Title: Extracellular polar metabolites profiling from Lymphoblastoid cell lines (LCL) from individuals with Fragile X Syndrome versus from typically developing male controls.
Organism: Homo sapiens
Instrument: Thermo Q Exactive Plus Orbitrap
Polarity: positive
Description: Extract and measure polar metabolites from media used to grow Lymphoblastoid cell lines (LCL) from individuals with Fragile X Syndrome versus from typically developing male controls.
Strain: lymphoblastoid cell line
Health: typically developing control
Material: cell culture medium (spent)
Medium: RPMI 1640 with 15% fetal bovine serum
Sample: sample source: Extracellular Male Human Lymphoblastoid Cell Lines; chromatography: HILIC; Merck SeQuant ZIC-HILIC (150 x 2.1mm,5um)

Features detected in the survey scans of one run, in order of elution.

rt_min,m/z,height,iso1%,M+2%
1.24,148.112,2.6e4,-,-
1.27,183.113,3.0e4,-,-
1.27,876.797,2.7e4,-,-
1.27,343.295,2.3e4,-,-
1.27,174.112,2.3e4,-,-
1.27,140.118,2.2e4,-,-
1.27,312.362,2.1e4,-,-
1.27,425.446,2.1e4,-,-
1.29,117.960,3.6e4,-,-
1.29,151.123,3.0e4,-,-
1.29,156.081,2.9e4,-,-
1.29,230.248,2.7e4,-,-
1.29,344.227,2.6e4,-,-
1.32,429.278,3.1e4,-,-
1.32,569.499,3.0e4,-,-
1.32,185.111,2.9e4,-,-
1.32,192.088,2.3e4,-,-
1.34,206.154,8.9e4,-,-
1.37,216.124,3.1e4,-,-
1.37,153.113,3.0e4,-,-
1.37,121.040,2.6e4,-,-
1.37,155.996,2.4e4,-,-
1.37,178.159,2.3e4,-,-
1.37,371.162,2.2e4,-,-
1.37,230.175,2.1e4,-,-
1.39,74.099,4.7e4,-,-
1.39,147.080,2.9e4,-,-
1.39,188.129,2.8e4,-,-
1.39,150.991,2.5e4,-,-
1.39,219.174,2.2e4,-,-
1.41,130.164,4.5e4,-,-
1.41,167.081,2.3e4,-,-
1.41,89.073,2.0e4,-,-
1.44,238.199,5.1e4,-,-
1.44,224.881,3.2e4,-,-
1.44,135.080,2.8e4,-,-
1.44,168.946,2.8e4,-,-
1.44,81.058,2.3e4,-,-
1.46,203.183,2.5e4,-,-
1.46,116.053,2.3e4,-,-
1.46,149.074,2.2e4,-,-
1.49,182.092,3.5e4,-,-
1.49,147.065,2.7e4,-,-
1.49,79.022,2.4e4,-,-
1.51,154.086,3.0e4,-,-
1.51,174.131,2.9e4,-,-
1.51,187.098,2.8e4,-,-
1.51,116.962,2.8e4,-,-
1.51,142.142,2.3e4,-,-
1.51,168.102,2.3e4,-,-
1.54,175.131,2.6e4,-,-
1.54,186.149,2.6e4,-,-
1.56,83.050,3.0e4,-,-
1.56,146.081,2.8e4,-,-
1.56,174.007,2.0e4,-,-
1.56,107.049,2.0e4,-,-
1.61,182.190,6.8e4,-,-
1.61,160.097,3.3e4,-,-
1.61,551.550,2.6e4,-,-
1.61,133.086,2.5e4,-,-
1.61,169.170,2.4e4,-,-
1.61,220.119,2.3e4,-,-
1.63,161.165,3.0e4,-,-
1.63,152.118,2.9e4,-,-
1.63,902.813,2.9e4,-,-
1.63,197.153,2.4e4,-,-
1.63,178.159,2.3e4,-,-
1.63,610.183,2.3e4,-,-
1.63,124.040,2.1e4,-,-
1.63,198.124,1.9e4,-,-
1.66,194.905,3.7e4,-,-
1.66,286.237,2.3e4,-,-
1.68,237.196,3.2e5,-,-
1.68,194.154,3.1e4,-,-
1.68,71.050,3.0e4,-,-
1.68,127.050,2.7e4,-,-
1.68,204.124,2.7e4,-,-
1.68,182.117,2.3e4,-,-
1.68,125.038,2.1e4,-,-
1.68,340.393,1.9e4,-,-
1.71,214.099,2.1e4,-,-
1.73,100.087,2.6e4,-,-
1.73,192.088,2.4e4,-,-
1.75,234.917,4.8e4,-,-
1.75,86.084,3.4e4,-,-
1.75,123.067,3.1e4,-,-
1.75,133.076,2.8e4,-,-
1.75,241.179,2.3e4,-,-
1.75,259.201,2.2e4,-,-
1.75,169.170,2.2e4,-,-
1.75,221.074,2.0e4,-,-
1.78,551.631,3.8e4,-,-
1.78,169.108,3.1e4,-,-
1.78,154.134,2.7e4,-,-
1.78,168.158,2.7e4,-,-
1.78,183.113,2.6e4,-,-
1.78,227.175,2.4e4,-,-
1.78,167.081,2.3e4,-,-
1.78,200.128,2.2e4,-,-
1.80,403.425,4.2e4,-,-
